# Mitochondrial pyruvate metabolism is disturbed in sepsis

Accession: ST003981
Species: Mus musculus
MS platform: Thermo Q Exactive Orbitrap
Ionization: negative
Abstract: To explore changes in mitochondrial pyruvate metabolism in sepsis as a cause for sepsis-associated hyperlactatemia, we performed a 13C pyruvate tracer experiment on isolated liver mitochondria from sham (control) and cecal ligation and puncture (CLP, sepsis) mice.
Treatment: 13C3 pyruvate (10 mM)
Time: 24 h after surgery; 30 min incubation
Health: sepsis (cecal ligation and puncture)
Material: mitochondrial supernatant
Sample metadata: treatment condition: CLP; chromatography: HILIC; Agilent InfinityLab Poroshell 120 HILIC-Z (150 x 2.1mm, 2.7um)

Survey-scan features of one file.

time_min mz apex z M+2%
1.00 149.045 3.4e5 - -
1.01 467.966 7.2e5 - -
1.01 236.007 4.0e5 - -
1.02 480.984 1.6e6 - -
1.02 141.014 8.3e5 - -
1.02 562.988 8.3e5 - -
1.02 482.979 5.7e5 1 20
1.02 141.013 3.2e5 - -
1.02 563.986 1.1e6 1 -
1.02 276.990 3.6e5 - -
1.03 645.988 7.0e5 1 -
1.03 727.991 5.4e5 - -
1.03 783.024 4.5e5 - -
1.03 726.993 3.9e5 - -
1.03 605.004 3.5e5 - -
1.03 157.012 3.2e5 - -
1.04 127.001 9.0e6 1 -
1.04 291.006 4.2e6 1 -
1.04 373.009 3.5e6 1 -
1.04 481.982 3.4e6 1 -
1.04 455.012 2.2e6 1 -
1.04 209.004 1.9e6 - -
1.04 537.016 1.8e6 - -
1.04 619.020 1.1e6 - -
1.04 701.022 1.1e6 1 -
1.04 358.993 4.4e5 - -
1.04 809.993 3.5e5 1 -
1.04 440.997 3.4e5 - -
1.05 551.032 7.1e6 1 3
1.05 633.035 4.3e6 1 5
1.05 715.037 3.7e6 1 6
1.05 797.039 1.6e6 1 6
1.05 127.996 8.7e5 - -
1.05 961.042 5.5e5 1 -
1.06 879.041 7.9e5 1 -
1.07 644.991 4.9e5 - -
1.07 512.148 4.1e5 - -
1.08 127.001 9.1e6 1 -
1.08 101.024 3.3e6 - -
1.08 119.035 1.8e6 - -
1.08 177.040 9.0e5 - -
1.08 348.140 5.7e5 - -
1.08 169.048 5.5e5 - -
1.08 430.145 4.5e5 - -
1.09 166.072 9.3e5 - -
1.10 266.138 1.2e6 1 -
1.10 463.011 6.2e5 - -
1.10 183.130 3.6e5 - -
1.11 184.136 2.3e6 1 -
1.11 99.009 1.3e6 - -
1.11 381.007 8.8e5 1 -
1.11 221.957 3.8e5 - -
1.11 545.015 3.7e5 - -
1.13 299.005 1.5e6 1 -
1.13 219.991 3.1e5 - -
1.14 158.939 3.8e6 - -
1.16 217.002 4.4e6 1 -
1.17 115.921 9.3e6 - -
1.19 317.975 6.8e6 - -
1.22 122.025 1.5e6 - -
1.23 158.939 5.8e6 - -
1.28 147.030 3.7e5 - -
1.29 99.009 9.6e5 - -
1.31 115.921 7.9e6 - -
1.34 121.029 1.5e6 - -
1.34 314.977 6.0e5 - -
1.35 232.975 3.3e6 1 -
1.35 159.939 8.6e5 - -
1.35 156.945 3.5e5 - -
1.38 99.009 1.1e6 - -
1.38 201.025 7.0e5 - -
1.39 158.939 7.6e6 - -
1.39 249.977 1.6e6 1 -
1.39 174.934 6.4e5 - -
1.40 235.978 1.0e6 - -
1.41 202.987 4.3e5 - -
1.42 302.962 4.8e5 - -
1.45 207.967 7.5e5 - -
1.46 177.968 1.1e6 - -
1.46 220.960 7.4e5 - -
1.46 353.941 4.7e5 - -
1.46 174.954 4.3e5 - -
1.46 211.929 3.7e5 - -
1.46 147.030 3.5e5 - -
1.47 166.087 1.6e6 - -
1.47 236.976 1.5e6 1 7
1.47 221.957 1.5e6 - -
1.47 99.009 1.1e6 - -
1.47 208.950 1.1e6 - -
1.47 291.987 4.9e5 - -
1.49 271.939 1.3e6 - -
1.49 96.970 3.2e5 - -
1.49 186.100 2.4e6 - -
1.49 155.002 2.2e6 - -
1.49 316.115 8.8e5 - -
1.49 214.048 7.7e5 - -
1.49 172.958 4.0e5 - -
1.50 145.062 4.6e5 - -
1.52 186.100 7.3e6 1 3
1.52 246.120 4.1e6 1 -
1.52 124.066 1.3e6 - -
1.52 185.093 1.1e6 - -
1.52 222.076 1.1e6 - -
1.52 328.122 5.8e5 - -
1.52 177.965 5.3e5 - -
1.52 167.083 4.8e5 - -
1.52 303.037 4.2e5 - -
1.52 168.089 3.2e5 - -
1.53 115.921 5.9e6 - -
1.53 232.105 1.7e6 1 -
1.53 92.043 3.8e5 - -
1.53 249.095 3.6e5 - -
1.53 89.926 3.5e5 - -
1.53 93.049 3.4e5 - -
1.55 469.117 9.1e5 - -
1.55 565.136 5.5e5 - -
1.55 540.050 5.5e5 - -
1.56 483.132 7.6e6 1 3
1.56 423.110 1.3e6 1 -
1.56 563.183 4.8e5 1 -
1.57 765.226 3.8e6 1 8
1.57 458.046 3.6e6 - -
1.57 457.049 2.0e6 - -
1.57 94.030 1.4e6 1 -
1.57 517.071 9.7e5 1 36
1.57 825.246 7.0e5 1 -
1.57 398.025 6.7e5 - -
1.57 441.124 6.4e5 - -
1.57 455.100 3.3e5 - -
1.58 75.916 4.4e6 - -
1.58 429.124 2.1e6 1 -
1.58 739.143 2.1e6 - -
1.58 445.155 1.3e6 - -
1.58 741.142 1.2e6 1 -
1.58 443.139 1.0e6 1 -
1.58 431.023 3.2e5 - -
1.59 432.134 1.8e6 - -
1.59 719.200 1.4e6 1 -
1.59 431.139 1.2e6 - -
1.59 418.126 9.9e5 - -
1.59 845.274 5.6e5 1 -
1.60 76.027 3.4e6 - -
1.60 82.585 5.9e5 - -
1.60 684.267 3.7e5 - -
1.61 82.585 2.0e6 - -
1.61 170.809 7.9e5 - -
1.61 100.284 7.6e5 - -
1.61 399.113 5.7e5 1 -
1.61 342.105 4.6e5 - -
1.61 85.279 4.5e5 - -
1.61 429.160 4.3e5 - -
1.61 736.134 4.2e5 - -
1.62 76.028 1.1e7 - -
1.62 89.024 2.8e6 - -
1.62 388.108 1.6e6 1 -
1.62 684.197 1.5e6 - -
1.62 76.139 1.4e6 - -
1.62 119.034 1.3e6 1 -
1.62 681.208 7.7e5 - -
1.62 113.930 5.8e5 - -
1.62 82.697 4.4e5 - -
1.62 128.587 3.4e5 - -
1.62 415.144 3.3e5 - -
1.63 76.028 7.3e6 - -
1.63 87.045 3.2e6 - -
1.63 89.024 1.8e6 - -
1.64 377.084 9.8e6 1 29
1.64 417.123 5.2e6 - -
1.64 433.119 3.0e6 1 -
1.64 729.229 1.8e6 1 -
1.64 415.108 1.6e6 1 -
1.64 464.140 6.0e5 - -
1.64 445.118 5.8e5 - -
1.64 721.197 5.4e5 - -
1.64 384.113 4.4e5 - -
1.64 339.091 4.1e5 - -
1.64 463.129 4.0e5 - -
1.64 459.134 3.6e5 - -
1.64 530.208 3.2e5 - -
1.65 75.916 9.5e6 - -
1.65 740.141 3.2e6 - -
1.65 500.234 6.6e5 1 -
1.65 446.158 3.2e5 - -
1.66 683.272 5.6e5 - -
1.66 398.025 5.5e5 - -
1.67 550.153 5.4e5 - -
1.68 156.103 2.0e6 - -
1.68 130.944 2.0e6 - -
1.69 235.973 5.8e6 - -
1.69 89.024 1.3e6 - -
1.69 208.058 5.1e5 - -
1.69 246.120 3.6e5 - -
1.70 87.045 3.3e6 - -
1.70 75.009 1.4e6 - -
1.70 79.957 5.5e5 - -
1.70 186.100 5.2e5 - -
1.71 459.043 5.1e6 1 5
1.71 113.024 2.0e6 - -
1.71 208.058 9.1e5 - -
1.71 402.121 3.5e5 - -
1.72 158.939 2.6e6 - -
1.72 132.923 1.3e6 - -
1.72 116.921 1.1e6 - -
1.72 87.009 1.1e6 - -
1.72 683.263 3.8e5 - -
1.72 553.189 9.5e5 1 -
1.72 895.300 3.6e5 - -
1.72 128.950 3.4e5 - -
1.73 119.035 2.2e6 - -
1.73 471.065 1.0e6 - -
1.74 235.973 7.2e6 - -
1.74 302.232 1.4e6 1 -
1.75 404.103 8.5e6 1 -
1.75 439.084 4.2e5 - -
1.75 452.133 3.7e5 - -
1.75 475.057 3.2e5 - -
1.76 234.975 5.1e6 - -
1.76 208.059 1.2e6 - -
1.76 395.171 7.7e5 - -
1.76 101.934 4.1e5 - -
1.76 147.030 3.9e5 - -
1.77 341.102 2.5e6 1 -
1.77 116.921 1.5e6 - -
1.77 99.009 1.3e6 - -
1.77 117.919 3.9e5 - -
1.78 423.110 5.1e5 1 -
1.78 914.275 3.5e5 - -
1.78 149.045 3.5e5 - -
1.79 550.204 5.3e5 - -
1.81 209.068 9.9e6 1 4
1.81 234.975 8.3e6 - -
1.81 236.970 3.5e6 - -
1.81 307.989 2.0e6 1 -
1.82 115.921 1.2e7 - -
1.82 116.928 6.9e6 - -
1.82 130.944 5.3e6 - -
1.82 100.934 3.5e6 - -
1.82 99.926 1.2e6 - -
1.82 79.957 1.1e6 - -
1.82 401.117 9.0e5 - -
1.82 417.135 7.7e5 1 -
1.82 131.944 6.4e5 - -
1.82 113.926 6.0e5 - -
1.83 166.087 2.5e6 - -
1.83 160.935 6.2e5 - -
1.83 159.939 3.8e5 - -
1.84 212.074 8.4e6 - -
1.84 221.957 6.2e5 - -
1.84 632.184 4.9e5 - -
1.85 483.132 3.0e6 1 4
1.85 550.203 3.2e5 - -
1.86 457.048 1.4e6 - -
1.86 341.102 1.1e6 1 -
1.86 517.070 7.9e5 1 33
1.86 401.146 6.2e5 - -
1.86 607.098 4.5e5 - -
1.87 141.017 8.2e6 - -
1.87 236.970 5.4e6 - -
1.87 147.030 3.7e5 - -
1.89 208.060 7.3e5 - -
1.91 290.067 1.0e6 1 -
1.92 119.035 1.9e6 - -
1.92 384.025 7.7e5 - -
1.92 147.030 4.4e5 - -
1.93 385.023 9.8e5 1 -
1.93 232.975 8.6e5 - -
1.94 79.957 6.4e5 - -
1.94 386.020 3.2e5 - -
1.95 141.017 8.9e6 - -
1.96 291.987 7.0e5 - -
1.96 208.070 4.4e5 - -
1.96 263.993 3.2e5 - -
1.98 412.932 6.0e5 - -
1.98 411.934 8.8e5 - -
1.98 410.936 4.0e5 - -
2.02 448.899 4.2e5 - -
2.02 413.929 3.2e5 - -
2.03 447.901 3.8e5 - -
2.05 369.923 7.0e5 - -
2.05 79.957 5.1e5 - -
2.07 370.921 7.8e5 - -
2.11 236.971 1.0e7 - -
2.11 115.921 4.5e6 - -
2.13 116.928 8.6e6 - -
2.13 113.024 2.3e6 - -
2.13 119.035 2.0e6 - -
2.13 249.977 1.4e6 - -
2.13 147.030 4.0e5 - -
2.13 191.984 3.9e5 - -
2.18 79.957 4.6e5 - -
2.26 116.929 7.8e6 - -
2.28 116.928 8.8e6 - -
2.39 116.928 8.7e6 - -
2.44 119.035 2.0e6 - -
2.45 115.921 4.6e6 - -
2.46 141.017 8.7e6 - -
2.52 115.921 4.0e6 - -
2.61 141.017 8.2e6 - -
2.69 116.928 8.3e6 - -
2.72 141.017 8.5e6 - -
2.72 115.921 4.4e6 - -
2.73 116.928 8.5e6 - -
2.89 119.035 1.8e6 - -
2.91 116.928 8.6e6 - -
2.91 115.921 4.3e6 - -
2.92 141.017 8.6e6 - -
2.94 116.929 7.9e6 - -
2.96 116.928 8.9e6 - -
2.96 115.921 4.5e6 - -
2.96 155.002 3.3e6 - -
2.96 119.035 2.0e6 - -
3.01 141.017 9.2e6 - -
3.01 155.002 3.1e6 - -
3.05 115.921 4.5e6 - -
3.12 116.929 7.5e6 - -
3.14 141.017 9.0e6 - -
3.16 116.928 8.3e6 - -
3.27 141.017 9.4e6 - -
3.27 119.035 1.8e6 - -
3.34 141.017 9.7e6 - -
3.34 119.035 1.9e6 - -
3.35 116.928 8.6e6 - -
3.35 115.921 4.4e6 - -
3.49 115.921 3.9e6 - -
3.53 116.928 8.4e6 - -
3.55 119.035 2.1e6 - -
3.64 116.928 8.4e6 - -
3.64 115.921 4.4e6 - -
3.68 141.017 9.1e6 - -
3.73 119.035 1.7e6 - -
3.76 141.017 1.1e7 - -
3.76 116.928 8.6e6 - -
3.83 116.928 9.1e6 - -
3.84 161.045 3.5e6 - -
3.84 119.035 2.0e6 - -
3.96 141.017 1.1e7 - -
3.97 116.928 8.5e6 - -
4.04 155.002 3.7e6 - -
4.05 141.017 1.1e7 - -
4.11 116.928 8.9e6 - -
4.11 115.921 3.6e6 - -
4.14 194.905 5.1e5 - -
4.16 115.921 3.6e6 - -
4.25 116.928 9.3e6 - -
4.28 208.059 5.8e5 - -
4.33 116.928 1.0e7 - -
4.33 115.921 4.0e6 - -
4.37 79.957 9.1e5 - -
4.39 208.059 7.2e5 - -
4.44 115.921 3.8e6 - -
4.44 113.024 2.2e6 - -
4.51 79.957 1.2e6 - -
4.52 155.002 3.8e6 - -
4.53 147.030 3.2e5 - -
4.61 116.929 9.5e6 - -
4.67 116.928 1.1e7 - -
4.67 99.009 9.3e5 - -
4.73 116.928 1.1e7 - -
4.74 141.017 1.2e7 - -
4.74 155.002 3.9e6 1 -
4.76 99.009 1.0e6 - -
4.77 208.059 1.0e6 - -
4.85 208.059 2.0e6 - -
4.86 99.009 8.7e5 - -
4.87 141.017 1.0e7 - -
4.87 116.928 8.9e6 - -
4.88 208.059 2.0e6 - -
4.88 467.027 4.6e5 - -
4.90 472.269 3.2e5 - -
4.92 208.070 2.3e6 1 -
4.92 209.062 9.7e5 - -
4.92 550.181 4.8e5 - -
4.92 614.315 4.6e5 - -
4.93 440.121 3.7e5 - -
4.93 616.331 3.5e5 - -
4.94 79.957 3.4e6 - -
4.96 366.052 3.2e5 - -
4.96 210.068 2.5e6 1 -
4.96 209.064 1.9e6 - -
4.96 385.023 1.9e6 - -
4.96 578.279 1.3e6 1 10
4.96 386.020 9.9e5 - -
4.96 306.040 6.5e5 - -
4.96 546.288 6.4e5 1 -
4.96 357.999 6.2e5 - -
4.96 503.227 4.3e5 1 -
4.96 471.237 3.7e5 - -
4.96 305.994 3.2e5 - -
4.98 307.989 4.8e6 1 5
4.98 290.067 4.8e6 1 -
4.98 439.118 2.4e6 - -
4.98 618.346 3.8e5 - -
4.99 79.957 3.8e6 - -
4.99 384.025 2.4e6 1 -
4.99 371.007 3.7e5 - -
5.00 308.988 4.5e5 - -
5.03 119.035 2.5e6 - -
5.03 271.059 3.8e5 - -
5.05 134.895 3.9e5 - -
5.06 99.009 8.8e5 - -
